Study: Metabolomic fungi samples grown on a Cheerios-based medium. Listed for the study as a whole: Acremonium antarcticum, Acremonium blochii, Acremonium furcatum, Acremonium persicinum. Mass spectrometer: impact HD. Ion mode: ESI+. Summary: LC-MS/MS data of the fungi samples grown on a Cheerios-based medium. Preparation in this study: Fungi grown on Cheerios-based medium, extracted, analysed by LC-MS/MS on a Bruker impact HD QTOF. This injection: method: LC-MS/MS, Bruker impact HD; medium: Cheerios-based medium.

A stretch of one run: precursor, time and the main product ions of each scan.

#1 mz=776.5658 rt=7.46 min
# m/z;intensidade
123.0430;13
137.0585;15
181.0839;8
193.0851;9
197.0784;11
251.1270;6
255.1236;10
267.1213;8
325.1667;8
329.1581;9
341.1587;9
385.1870;7
399.2007;6
776.5672;100

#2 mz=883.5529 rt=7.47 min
# m/z;intensidade
123.0437;2
137.0582;2
195.1003;2
197.0818;2
211.0950;2
255.1199;2
267.1280;1
283.1166;1
293.1353;1
827.4852;2
828.4803;1
881.4613;2
881.5358;3
883.5543;100

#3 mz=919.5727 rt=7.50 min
# m/z;intensidade
266.1497;1
279.1587;1
863.5121;2
864.5220;1
915.5970;1
916.6127;2
917.6176;1
919.5726;100

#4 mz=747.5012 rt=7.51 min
# m/z;intensidade
123.0424;2
181.0844;2
228.0875;2
253.1044;2
255.1216;2
329.1534;2
385.1856;3
387.2014;3
636.4094;2
688.5138;6
689.5182;2
691.4381;3
745.4841;11
747.5002;100

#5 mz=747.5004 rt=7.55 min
# m/z;intensidade
123.0422;2
137.0579;2
197.0780;2
209.0798;1
255.1209;2
311.1453;1
329.1595;1
385.1860;2
387.1983;1
688.5102;2
691.4422;3
745.4847;10
745.5705;2
747.5015;100

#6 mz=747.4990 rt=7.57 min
# m/z;intensidade
123.0414;2
137.0577;2
181.0850;2
195.0975;1
223.0960;2
255.1199;3
329.1596;3
385.1841;2
691.4397;4
692.4431;2
693.4583;2
744.5416;3
745.4869;9
747.4991;100

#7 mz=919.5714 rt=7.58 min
# m/z;intensidade
123.0434;5
137.0591;7
195.1012;3
197.0800;5
209.0781;5
255.1236;3
329.1562;3
378.1908;3
856.5888;8
857.5895;6
915.6166;6
916.6116;49
917.6121;35
919.5737;100

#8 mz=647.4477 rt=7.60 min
# m/z;intensidade
123.0431;2
181.0845;2
197.0808;2
255.1220;2
286.1443;2
329.1612;2
423.1967;4
535.3229;16
536.3250;6
537.3369;2
591.3917;2
644.5222;1
645.5361;2
647.4479;100

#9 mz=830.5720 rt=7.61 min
# m/z;intensidade
123.0429;4
137.0576;4
209.0796;4
237.1108;4
277.1080;4
295.1200;6
334.1656;8
352.1761;4
374.1625;3
768.5328;5
770.5483;14
771.5540;6
828.5553;34
830.5718;100

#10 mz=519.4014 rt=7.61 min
# m/z;intensidade
122.0980;5
123.0428;9
137.0580;5
183.0634;6
197.0764;8
237.1470;10
255.1205;5
277.1388;4
293.1692;4
459.3442;4
460.4164;9
517.2614;4
517.3713;48
519.4013;100

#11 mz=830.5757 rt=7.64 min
# m/z;intensidade
123.0432;7
137.0578;5
179.0680;4
195.1004;5
197.0790;9
253.1042;4
295.1166;12
334.1657;6
455.2229;5
768.5424;5
770.5553;13
771.5591;6
828.5566;15
830.5744;100

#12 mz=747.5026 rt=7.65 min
# m/z;intensidade
123.0431;5
205.0878;5
223.0967;5
233.0816;3
251.0930;35
252.0953;5
269.1032;10
575.3553;5
635.3784;5
687.4846;11
688.5020;7
744.5376;20
745.5412;11
747.5027;100

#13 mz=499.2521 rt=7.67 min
# m/z;intensidade
123.0430;100
137.0584;34
165.0543;36
181.0846;73
195.1009;50
197.0790;49
209.0782;51
223.0956;39
235.1286;45
237.1125;52
251.1263;38
255.1214;71
295.1537;41
499.2521;33

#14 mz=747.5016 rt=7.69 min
# m/z;intensidade
205.0862;5
223.0967;4
233.0832;8
251.0936;20
269.1035;31
270.1067;4
575.3546;7
635.3819;3
684.5192;3
687.4802;17
688.4833;7
744.5383;20
745.5430;12
747.5018;100

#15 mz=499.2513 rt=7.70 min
# m/z;intensidade
123.0427;100
137.0587;39
181.0833;90
183.0650;33
193.0833;34
195.0985;67
197.0777;64
209.0778;36
237.1107;76
251.1258;37
253.1058;42
255.1197;69
295.1552;52
497.2422;33

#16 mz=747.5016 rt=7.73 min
# m/z;intensidade
123.0426;11
197.0814;6
223.0984;7
251.0923;52
252.0948;9
255.1214;7
269.1025;24
385.1823;8
635.3734;8
684.5170;10
687.4846;9
744.5397;74
745.5405;43
747.5011;100

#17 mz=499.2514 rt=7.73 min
# m/z;intensidade
121.0615;27
123.0429;100
137.0578;34
181.0860;63
193.0839;28
195.1016;28
209.0795;42
235.1314;31
237.1084;41
251.1261;36
255.1223;44
311.1508;28
367.1768;27
499.2516;28

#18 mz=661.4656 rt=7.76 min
# m/z;intensidade
123.0427;4
197.0796;3
207.0674;4
225.0770;12
226.0792;3
437.2145;5
489.3164;3
549.3396;13
550.3455;4
601.4406;9
602.4489;3
658.5015;12
659.5049;9
661.4642;100

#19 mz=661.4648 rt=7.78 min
# m/z;intensidade
161.0594;3
179.0705;4
207.0656;5
225.0767;30
226.0807;3
377.1939;4
489.3194;10
549.3410;12
550.3449;4
601.4442;16
602.4481;6
658.5005;11
659.5042;5
661.4651;100

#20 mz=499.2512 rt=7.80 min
# m/z;intensidade
123.0429;100
165.0522;31
179.0678;35
181.0848;64
183.0652;36
193.0836;34
195.1006;51
197.0793;47
209.0790;34
223.0935;41
237.1112;45
251.1264;29
309.1699;29
497.2767;30

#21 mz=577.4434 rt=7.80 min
# m/z;intensidade
122.0969;10
123.0429;20
137.0580;12
181.0846;9
193.0838;9
197.0795;10
237.1095;13
265.1441;9
295.1519;10
296.3329;13
307.1554;10
329.1585;11
575.4134;100
577.4412;40

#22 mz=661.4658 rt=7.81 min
# m/z;intensidade
179.0717;5
207.0662;8
225.0773;35
329.1591;4
377.1953;5
489.3198;13
490.3237;4
546.3781;6
549.3411;12
601.4427;17
602.4489;7
658.5028;24
659.5079;14
661.4656;100

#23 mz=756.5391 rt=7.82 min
# m/z;intensidade
123.0437;2
137.0588;2
256.1339;4
274.1434;3
292.1549;2
302.1411;3
320.1496;21
321.1554;3
584.3928;7
585.3970;3
644.4156;7
696.5170;10
697.5192;5
756.5386;100

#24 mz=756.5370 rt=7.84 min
# m/z;intensidade
123.0433;5
209.0786;4
255.1210;3
274.1440;4
292.1559;4
302.1393;3
320.1506;13
472.2680;3
584.3890;6
585.3975;3
644.4112;10
696.5169;15
697.5191;6
756.5379;100

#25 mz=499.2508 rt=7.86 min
# m/z;intensidade
123.0430;100
137.0598;47
179.1049;39
181.0862;80
195.1000;61
197.0812;44
209.0796;48
235.1295;41
237.1082;48
251.1266;49
253.1065;55
255.1214;52
295.1534;53
499.2525;64

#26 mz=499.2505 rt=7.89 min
# m/z;intensidade
123.0425;100
137.0581;52
179.1045;40
181.0850;91
193.0827;41
195.1008;53
197.0799;54
209.0784;41
223.0936;28
237.1111;91
251.1253;30
255.1215;50
267.1198;31
369.1882;29

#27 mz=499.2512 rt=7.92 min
# m/z;intensidade
123.0426;100
137.0580;85
179.0680;43
181.0854;100
193.0845;38
195.1002;81
197.0812;42
209.0802;62
223.0947;48
237.1102;81
253.1093;51
255.1202;87
267.1205;40
295.1522;41

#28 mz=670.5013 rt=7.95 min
# m/z;intensidade
123.0423;12
181.0844;8
197.0782;5
209.0783;6
237.1123;6
251.1235;5
255.1244;5
329.1552;7
341.1571;5
367.1735;5
446.2531;7
558.3740;23
559.3793;10
670.5015;100

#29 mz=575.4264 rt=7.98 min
# m/z;intensidade
123.0435;11
181.0844;6
195.1016;6
197.0814;8
209.0770;5
237.1109;8
295.1534;6
296.3310;6
329.1582;6
351.1798;7
463.3053;20
572.4760;5
572.5156;8
575.4237;100

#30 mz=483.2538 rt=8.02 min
# m/z;intensidade
122.0978;39
123.0417;100
181.0851;66
195.0998;53
209.0767;37
223.0935;74
237.1100;50
251.1262;34
253.1055;39
255.1205;44
293.1371;40
293.1714;31
295.1520;37
483.2560;36

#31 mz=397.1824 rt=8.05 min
# m/z;intensidade
123.0418;34
137.0563;36
177.0849;27
179.0682;27
183.0649;27
195.0990;21
207.0979;46
209.0789;100
223.0954;65
249.1084;22
265.1042;21
267.1215;47
395.1686;33
397.1860;30

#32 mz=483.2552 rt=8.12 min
# m/z;intensidade
123.0417;100
137.0589;38
177.0902;42
179.0704;40
181.0842;91
195.1022;36
209.0775;64
235.1308;38
237.1105;66
251.1291;40
277.1419;51
295.1525;53
351.1783;49
483.2585;51

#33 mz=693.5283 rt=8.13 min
# m/z;intensidade
123.0415;3
137.0574;3
181.0850;2
197.0809;2
209.0791;2
223.0933;2
235.1358;2
237.1110;2
255.1238;2
271.1193;2
329.1612;4
385.1837;3
411.2742;4
693.5282;100

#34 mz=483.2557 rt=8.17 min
# m/z;intensidade
121.0638;46
122.0979;50
123.0423;100
137.0588;42
179.0711;54
181.0857;78
195.1017;63
209.0800;71
223.0954;49
235.1297;41
237.1095;65
295.1527;44
351.1826;43
483.2543;75

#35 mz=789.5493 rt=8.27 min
# m/z;intensidade
123.0440;7
137.0599;3
197.0803;4
279.0881;9
297.0996;8
353.1608;3
387.1999;3
617.4053;4
677.4252;4
729.5260;12
730.5300;5
786.5850;8
787.5874;5
789.5487;100

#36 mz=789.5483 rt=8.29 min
# m/z;intensidade
123.0432;5
137.0590;4
181.0852;4
209.0798;4
255.1194;5
279.0884;16
297.0981;8
617.4062;4
677.4279;7
729.5273;11
730.5350;6
786.5822;10
787.5793;4
789.5496;100

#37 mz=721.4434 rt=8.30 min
# m/z;intensidade
123.0432;26
137.0598;14
193.0859;8
195.1001;12
209.0817;13
223.0950;9
237.1092;11
253.1041;8
255.1199;14
285.1110;100
286.1142;12
311.1462;9
351.1803;8
381.1882;12

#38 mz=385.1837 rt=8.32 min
# m/z;intensidade
121.0629;44
123.0435;33
137.0582;28
164.0820;23
179.0690;28
181.0844;33
183.0630;46
195.0988;25
223.0936;23
225.0735;13
253.1005;20
255.1218;100
256.1250;15
385.1817;15

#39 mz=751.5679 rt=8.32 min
# m/z;intensidade
123.0416;4
137.0583;2
181.0853;2
195.1024;1
209.0783;2
237.1157;2
255.1176;2
295.1526;1
341.1574;1
369.1919;2
385.1818;1
387.2029;3
469.3152;2
751.5679;100

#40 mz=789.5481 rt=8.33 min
# m/z;intensidade
123.0437;5
137.0583;5
197.0827;5
209.0802;5
233.0791;5
255.1193;5
279.0898;19
297.0978;15
677.4223;6
729.5264;12
730.5272;6
786.5850;7
787.6010;6
789.5480;100

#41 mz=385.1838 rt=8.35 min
# m/z;intensidade
121.0630;28
123.0422;48
137.0585;23
164.0819;14
165.0540;16
179.0694;17
179.1035;10
181.0836;26
183.0627;57
197.0785;20
223.0920;20
237.1118;17
255.1207;100
383.2105;11

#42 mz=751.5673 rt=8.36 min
# m/z;intensidade
123.0428;7
137.0597;3
193.0834;3
197.0778;3
209.0806;4
255.1189;3
295.1530;3
311.1470;3
323.1484;3
329.1580;5
351.1741;3
387.2077;3
407.2005;2
751.5676;100

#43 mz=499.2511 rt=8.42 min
# m/z;intensidade
123.0426;100
137.0587;44
177.0898;30
179.0688;29
181.0855;92
195.0992;33
197.0803;35
209.0800;49
223.0948;44
237.1091;46
253.1040;29
255.1210;58
295.1525;39
369.1901;30

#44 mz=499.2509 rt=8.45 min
# m/z;intensidade
123.0424;100
137.0582;37
179.1056;27
181.0836;73
197.0783;28
209.0783;36
223.0961;33
237.1084;43
253.1040;26
253.1424;26
255.1224;37
295.1524;46
325.1612;26
499.2547;26

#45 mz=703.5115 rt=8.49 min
# m/z;intensidade
123.0422;6
137.0569;4
181.0837;4
209.0795;4
255.1205;6
304.1537;3
311.1494;3
329.1606;8
341.1546;3
591.3860;16
592.3875;5
659.4056;5
660.4100;5
703.5101;100

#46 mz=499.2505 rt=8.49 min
# m/z;intensidade
123.0426;100
137.0584;44
181.0845;83
195.1005;51
197.0789;26
209.0790;28
223.0949;46
235.1306;41
237.1101;70
253.1068;28
255.1216;45
309.1695;27
369.1907;25
497.2767;29

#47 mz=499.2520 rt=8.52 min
# m/z;intensidade
123.0432;100
137.0581;57
177.0902;35
181.0860;61
183.0664;38
195.1015;30
209.0798;45
237.1127;47
251.1278;34
255.1216;49
295.1527;58
369.1876;41
497.2717;31
499.2549;31

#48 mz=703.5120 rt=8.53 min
# m/z;intensidade
123.0429;29
137.0591;20
181.0844;20
195.1015;17
197.0794;12
209.0786;15
237.1123;11
255.1197;23
313.1658;14
329.1577;21
341.1597;16
385.1873;13
591.3865;12
703.5131;100

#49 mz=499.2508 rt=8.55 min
# m/z;intensidade
121.0640;21
123.0424;100
181.0840;66
193.0852;33
195.0980;28
197.0797;33
209.0805;37
221.1165;22
237.1116;56
253.1074;30
255.1226;32
295.1537;34
369.1885;22
497.2728;23

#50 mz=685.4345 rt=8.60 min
# m/z;intensidade
137.0586;1
685.4349;100

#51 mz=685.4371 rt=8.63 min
# m/z;intensidade
685.4366;100

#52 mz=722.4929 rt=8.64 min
# m/z;intensidade
495.2678;13
496.2711;4
551.3311;15
552.3332;6
607.3932;14
608.3950;6
663.4556;8
664.4576;3
685.4366;100
686.4406;21

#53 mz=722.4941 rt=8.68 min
# m/z;intensidade
123.0434;6
197.0803;5
255.1249;6
267.1213;4
307.0955;10
329.1590;5
351.1819;4
495.2688;7
551.3289;10
607.3937;7
663.4542;4
683.4114;6
685.4377;100
686.4412;20

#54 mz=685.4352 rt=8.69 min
# m/z;intensidade
123.0423;8
181.0846;6
195.0998;5
197.0800;5
209.0803;5
255.1231;5
295.1548;4
307.0932;29
308.0972;6
325.1664;4
329.1598;4
385.1865;3
683.4029;8
685.4358;100

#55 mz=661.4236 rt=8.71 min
# m/z;intensidade
123.0433;49
137.0583;27
181.0868;19
195.0999;19
197.0798;23
209.0793;25
237.1095;21
255.1190;22
285.1107;100
313.1629;21
329.1586;42
341.1622;21
385.1857;23
661.4211;23

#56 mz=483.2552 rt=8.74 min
# m/z;intensidade
121.0628;50
123.0426;100
163.0730;41
179.1050;40
181.0847;75
195.1012;54
197.0847;38
209.0804;58
223.0951;64
235.1305;52
237.1114;91
277.1435;38
295.1541;60
343.1959;45

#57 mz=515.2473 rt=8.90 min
# m/z;intensidade
123.0420;100
137.0582;70
181.0846;63
183.0611;48
193.0879;41
195.0984;65
197.0797;100
209.0824;40
223.0977;39
237.1114;66
251.1253;43
253.1056;49
255.1210;72
267.1194;43

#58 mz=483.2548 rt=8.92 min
# m/z;intensidade
121.0628;38
123.0421;100
137.0597;39
179.0696;52
181.0856;52
193.0838;35
195.1001;49
209.0785;48
223.0972;44
237.1113;51
251.1248;43
253.1069;37
295.1501;40
483.2595;57

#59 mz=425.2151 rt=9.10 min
# m/z;intensidade
121.0635;31
123.0422;100
137.0578;35
179.0691;70
181.0839;68
193.0860;43
195.0996;30
197.0812;29
223.0970;36
235.1325;33
237.1111;93
295.1531;45
423.2004;34
425.2140;54

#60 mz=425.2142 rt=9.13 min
# m/z;intensidade
123.0422;96
137.0569;36
163.0724;32
179.0684;39
179.1044;39
181.0855;42
193.0837;44
195.0989;46
209.0799;48
223.0938;67
237.1107;100
255.1208;39
295.1511;74
425.2168;48

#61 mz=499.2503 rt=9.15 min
# m/z;intensidade
123.0425;100
137.0569;41
179.0688;23
181.0849;100
193.0856;38
197.0805;41
209.0793;42
223.0952;29
237.1097;51
251.1285;32
253.1064;27
255.1181;29
295.1541;27
369.1865;27

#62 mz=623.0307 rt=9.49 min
# m/z;intensidade
331.9566;8
351.9606;4
393.9737;13
413.9745;9
415.9700;9
455.9828;8
457.9842;7
475.9951;15
477.9884;21
494.0042;5
540.0067;71
541.0101;9
558.0177;27
623.0325;100

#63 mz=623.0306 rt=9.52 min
# m/z;intensidade
274.9369;5
331.9520;5
351.9630;6
393.9706;15
413.9746;8
415.9708;14
455.9898;12
475.9977;18
477.9897;28
540.0053;74
541.0164;13
558.0151;32
559.0184;4
623.0331;100

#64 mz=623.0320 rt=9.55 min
# m/z;intensidade
290.9291;6
331.9538;9
351.9583;7
393.9734;22
413.9756;9
415.9751;15
455.9885;14
475.9930;18
477.9922;39
478.9923;7
540.0076;96
541.0104;11
558.0165;34
623.0318;100

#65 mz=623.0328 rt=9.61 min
# m/z;intensidade
289.9453;9
290.9282;5
331.9584;8
351.9596;8
393.9691;14
413.9759;12
415.9713;15
455.9930;12
475.9915;20
477.9908;25
540.0069;85
541.0081;8
558.0199;28
623.0311;100
